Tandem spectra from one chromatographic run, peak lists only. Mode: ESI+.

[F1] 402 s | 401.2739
153.130 55
156.992 53
167.115 40
227.024 51
285.938 48
289.993 37
317.208 37
330.903 33
333.191 39
341.268 42
345.240 42
359.024 50
380.074 51
382.421 64
399.166 44
399.231 53
399.316 999
401.269 521

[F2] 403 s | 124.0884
83.061 39
99.950 57
124.088 999

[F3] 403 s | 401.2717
85.030 37
101.061 64
144.102 41
342.221 30
398.765 53
399.276 186
399.313 999
401.273 717

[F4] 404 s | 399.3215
85.099 777
101.059 805
131.070 666
135.013 999
135.107 694
139.077 639
139.148 583
148.809 888
172.116 583
177.117 611
193.089 583
240.141 722
249.105 750
264.262 611
293.108 611
308.949 916
323.204 777
360.993 639

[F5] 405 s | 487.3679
149.133 26
162.118 32
197.119 19
209.081 30
248.149 20
313.274 27
332.059 27
337.212 20
348.247 24
389.060 19
394.233 21
411.144 20
443.250 20
472.285 32
484.265 21
484.373 26
485.254 23
487.369 999

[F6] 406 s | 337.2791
81.071 56
85.029 30
109.065 44
109.102 91
137.132 45
229.030 38
240.272 42
252.079 45
295.269 28
296.152 42
298.158 31
335.252 66
337.279 999

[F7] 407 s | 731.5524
87.037 44
184.032 33
184.076 268
231.061 36
233.039 36
234.841 35
263.104 45
317.255 43
374.263 59
375.149 41
377.271 999
378.275 249
379.178 36
379.272 71
401.250 35
433.083 54
574.339 35
668.514 37

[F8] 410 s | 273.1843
83.086 21
84.089 37
96.089 22
109.099 22
120.052 28
146.087 32
181.089 20
187.093 25
190.106 20
213.220 22
229.221 45
230.146 39
230.221 33
231.142 42
231.221 51
270.238 22
271.237 22
273.184 999

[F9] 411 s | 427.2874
85.029 33
137.113 14
139.034 11
149.020 10
151.072 13
195.061 14
209.117 11
223.245 16
295.163 15
298.210 15
311.299 12
316.224 14
413.365 13
425.182 12
425.225 22
425.265 15
425.373 11
427.288 999

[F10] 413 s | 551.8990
106.054 316
117.094 871
123.046 230
131.089 248
174.101 248
184.087 299
186.130 222
211.095 222
214.179 213
215.158 999
234.183 290
324.196 239
423.817 230
449.239 239
514.352 239
543.372 265
543.410 376
548.386 230

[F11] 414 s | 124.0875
80.893 28
83.051 16
83.063 20
116.973 19
124.089 999

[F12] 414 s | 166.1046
80.952 83
81.039 52
82.031 50
83.059 45
84.958 40
85.041 80
122.070 50
124.089 833
125.090 156
126.081 69
126.999 92
148.091 147
154.019 57
166.101 999

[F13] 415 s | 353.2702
80.948 78
124.095 85
131.091 92
135.094 157
137.132 102
152.099 92
184.074 177
216.923 82
226.955 89
239.086 85
264.275 89
292.311 85
295.175 92
313.288 143
331.310 283
335.200 130
351.181 133
353.274 999

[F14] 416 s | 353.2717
109.106 28
113.133 34
131.012 30
131.115 41
143.090 23
145.067 23
147.090 26
149.014 42
242.162 33
270.864 30
291.161 23
293.140 24
314.320 37
323.159 33
331.306 53
332.200 23
332.306 46
353.271 999

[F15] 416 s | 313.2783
82.944 57
95.046 82
104.071 76
105.031 82
109.103 68
119.089 60
138.071 65
149.061 295
149.084 76
158.088 98
194.201 65
209.118 65
223.216 71
256.182 57
296.301 57
297.169 87
311.259 161
313.277 999

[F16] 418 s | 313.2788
81.069 31
95.087 96
111.083 37
111.120 40
121.107 28
129.131 26
137.141 38
143.110 52
149.063 167
177.169 43
213.181 33
223.218 27
237.108 46
239.244 29
257.255 41
261.156 33
275.276 54
313.277 999

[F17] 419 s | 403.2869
115.091 75
127.114 101
134.017 85
137.063 85
140.046 82
151.074 107
169.104 72
251.027 91
255.107 66
283.118 79
312.300 63
313.272 88
315.302 72
325.238 97
351.769 110
401.135 66
401.352 79
403.286 999

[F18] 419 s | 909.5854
95.085 62
146.089 49
235.969 47
244.145 54
298.358 58
299.192 45
301.210 56
317.078 51
319.939 66
355.188 45
787.445 47
863.574 186
865.481 51
882.995 64
905.561 66
905.628 111
906.644 49
909.590 999

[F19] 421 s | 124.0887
83.059 26
84.036 10
124.089 999

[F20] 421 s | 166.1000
84.964 28
107.059 44
124.060 26
124.088 649
125.082 123
141.969 32
144.001 36
148.090 55
150.121 25
160.964 46
166.099 999

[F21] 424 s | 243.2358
85.102 195
103.072 128
123.116 143
127.080 180
135.126 263
145.052 173
167.155 195
197.124 128
203.124 128
204.099 376
205.197 135
241.193 225
243.234 999

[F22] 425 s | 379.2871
81.071 75
91.019 37
118.088 64
186.148 57
203.976 59
225.986 59
248.184 70
270.059 61
315.253 40
330.166 55
338.166 37
340.150 35
377.169 103
377.199 42
377.266 103
379.289 999

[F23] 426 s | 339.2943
97.066 36
143.053 43
143.172 43
163.152 35
248.238 36
265.279 44
321.276 32
337.110 999
337.198 39
339.292 212

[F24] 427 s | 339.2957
83.087 46
97.101 36
109.106 39
111.113 39
123.103 36
139.114 31
151.150 33
161.135 50
217.117 33
283.260 31
319.165 34
337.108 999
339.292 328

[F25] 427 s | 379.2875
137.063 65
139.028 67
151.103 106
151.149 43
155.013 77
172.093 45
251.084 38
279.157 56
291.111 61
296.164 38
323.154 54
323.184 77
335.189 79
350.207 45
356.209 61
361.297 47
362.183 59
379.291 999

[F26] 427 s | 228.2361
84.076 61
109.103 52
116.004 59
158.966 43
181.950 48
201.101 68
210.240 66
228.233 999

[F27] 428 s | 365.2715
83.010 50
89.060 61
151.097 99
158.972 47
173.142 44
219.036 38
226.948 32
238.924 39
238.955 34
239.168 31
258.868 64
285.070 32
347.314 54
349.279 32
363.142 32
363.184 35
363.290 68
365.272 999

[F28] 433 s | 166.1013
84.046 56
84.949 64
107.060 104
123.082 46
124.088 595
125.075 59
126.067 78
148.086 56
149.084 51
151.008 91
158.985 67
166.100 999

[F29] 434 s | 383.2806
87.040 54
103.049 44
123.045 52
132.010 56
137.135 44
153.003 67
177.023 54
209.107 46
217.066 60
223.099 50
233.146 56
245.221 52
321.260 48
325.212 117
326.217 50
366.075 56
381.199 69
383.284 999

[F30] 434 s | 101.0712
83.084 72
101.073 999

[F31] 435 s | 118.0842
117.065 65
118.088 999
118.124 218

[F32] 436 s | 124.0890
83.061 8
124.089 999

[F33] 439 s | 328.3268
85.100 43
95.087 77
98.102 77
109.100 86
120.985 43
138.035 50
186.105 65
192.939 48
196.169 55
211.122 50
267.259 101
267.284 67
286.311 69
288.326 57
310.318 122
311.298 84
326.307 62
328.326 999

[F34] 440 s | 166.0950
84.961 34
108.004 38
109.079 65
124.088 999
125.092 76
148.091 147
150.067 42

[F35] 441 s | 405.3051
79.055 97
89.061 74
125.004 94
134.992 57
158.915 120
303.820 70
304.024 84
339.223 74
344.908 70
360.988 74
361.374 80
363.167 70
363.309 67
379.210 80
389.197 107
391.096 84
403.255 94
405.301 999

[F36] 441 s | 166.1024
109.078 45
122.072 41
124.088 999
125.075 111
125.094 76
126.079 56
148.092 129
151.100 84
166.100 834

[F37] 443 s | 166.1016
102.970 62
107.061 40
124.062 57
124.089 770
125.071 71
125.090 95
125.974 40
131.054 37
148.085 73
149.084 51
166.100 999

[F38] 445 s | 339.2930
115.081 45
184.894 33
337.111 999
337.278 91
339.293 841

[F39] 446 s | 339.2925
321.282 49
322.296 40
337.110 999
337.275 66
339.293 592

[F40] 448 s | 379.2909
99.082 568
147.118 590
151.097 477
153.104 795
179.092 431
196.131 568
232.110 590
240.109 590
254.033 522
264.137 568
295.201 454
305.249 659
313.168 454
321.243 613
345.240 568
361.190 454
361.317 454
377.206 999

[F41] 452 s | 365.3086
90.980 95
167.048 34
168.042 37
185.011 42
202.020 47
226.950 39
240.075 37
273.979 47
284.153 44
289.081 45
305.135 31
335.077 29
363.176 74
365.311 999

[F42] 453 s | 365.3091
82.948 63
133.105 42
151.014 39
196.063 34
226.956 44
227.243 39
247.153 26
289.245 26
291.135 26
295.164 61
307.862 35
347.328 93
348.365 26
352.144 42
358.917 27
363.292 90
365.309 999

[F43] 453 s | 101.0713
83.088 132
84.089 113
101.073 999

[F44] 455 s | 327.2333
87.977 99
112.085 78
121.020 75
135.120 173
163.153 112
182.165 136
183.007 75
199.182 119
212.037 88
213.191 85
215.143 71
245.235 71
266.191 82
295.120 92
298.328 109
299.144 75
325.177 109
327.232 999

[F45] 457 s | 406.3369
114.062 51
140.067 57
157.122 53
215.071 64
267.165 44
300.817 35
301.159 39
321.231 44
339.232 59
347.155 37
360.251 43
360.330 243
361.339 59
383.203 48
391.122 37
391.360 50
404.217 67
406.338 999

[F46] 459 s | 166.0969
84.046 49
84.064 36
124.038 31
124.089 999
125.069 86
125.089 58
148.088 36
166.099 909

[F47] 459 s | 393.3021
85.101 100
123.079 90
156.145 75
158.967 78
161.135 90
162.096 84
168.042 75
221.154 75
233.113 109
233.230 78
251.043 87
309.142 93
325.201 96
335.186 84
366.165 87
391.251 109
391.327 75
393.307 999

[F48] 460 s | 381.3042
83.084 64
110.104 50
160.995 88
171.031 62
174.997 161
190.048 56
203.008 108
215.039 53
217.034 94
233.074 82
293.136 88
305.211 67
337.183 53
339.357 70
363.309 62
363.345 70
375.256 97
381.305 999

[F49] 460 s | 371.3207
85.098 68
89.063 88
97.106 96
109.103 77
121.103 119
125.100 91
135.115 106
137.136 99
139.113 108
149.137 72
153.134 81
167.146 125
227.202 60
247.248 129
265.257 999
266.256 181
283.268 191
369.198 124

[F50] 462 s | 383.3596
80.950 89
81.072 86
90.980 73
109.103 999
121.106 92
123.118 83
125.100 67
127.115 118
209.060 64
239.234 102
321.329 76
322.324 108
325.186 73
327.252 108
338.358 159
338.842 76
339.349 80
381.304 264

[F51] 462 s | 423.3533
140.972 93
141.978 65
157.089 69
181.086 79
191.021 69
196.024 79
199.081 76
247.195 86
293.123 76
311.163 72
321.127 79
363.159 59
363.261 76
363.949 72
405.304 76
407.376 83
421.243 251
423.350 999

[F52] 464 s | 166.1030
80.951 33
83.059 35
105.001 71
107.062 55
121.079 37
124.088 999
125.053 35
125.093 93
126.066 42
142.971 47
147.086 38
166.100 984

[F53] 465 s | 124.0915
83.061 15
107.062 19
116.973 8
124.089 999

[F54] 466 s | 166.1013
81.042 43
124.069 33
124.089 944
125.084 131
148.090 66
150.067 33
166.101 999

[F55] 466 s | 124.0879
83.063 5
95.063 8
107.061 5
124.089 999

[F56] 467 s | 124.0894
83.065 20
107.063 6
124.089 999

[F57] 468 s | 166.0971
80.949 29
107.064 31
115.083 31
124.089 759
125.074 74
126.083 33
148.089 56
166.101 999

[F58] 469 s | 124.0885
83.063 32
116.970 10
124.089 999

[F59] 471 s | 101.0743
83.084 42
101.072 999

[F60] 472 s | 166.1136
107.055 41
120.088 35
124.089 999
125.091 48
126.077 35
141.983 48
148.088 113
149.050 30

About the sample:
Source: Homo sapiens
Mass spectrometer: impact
Clinical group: healthy
Material: feces
Method: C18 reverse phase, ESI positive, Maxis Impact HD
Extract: ethanol-water (9:1)
Time: day 0
Study: Malawi Legume Study
Accession: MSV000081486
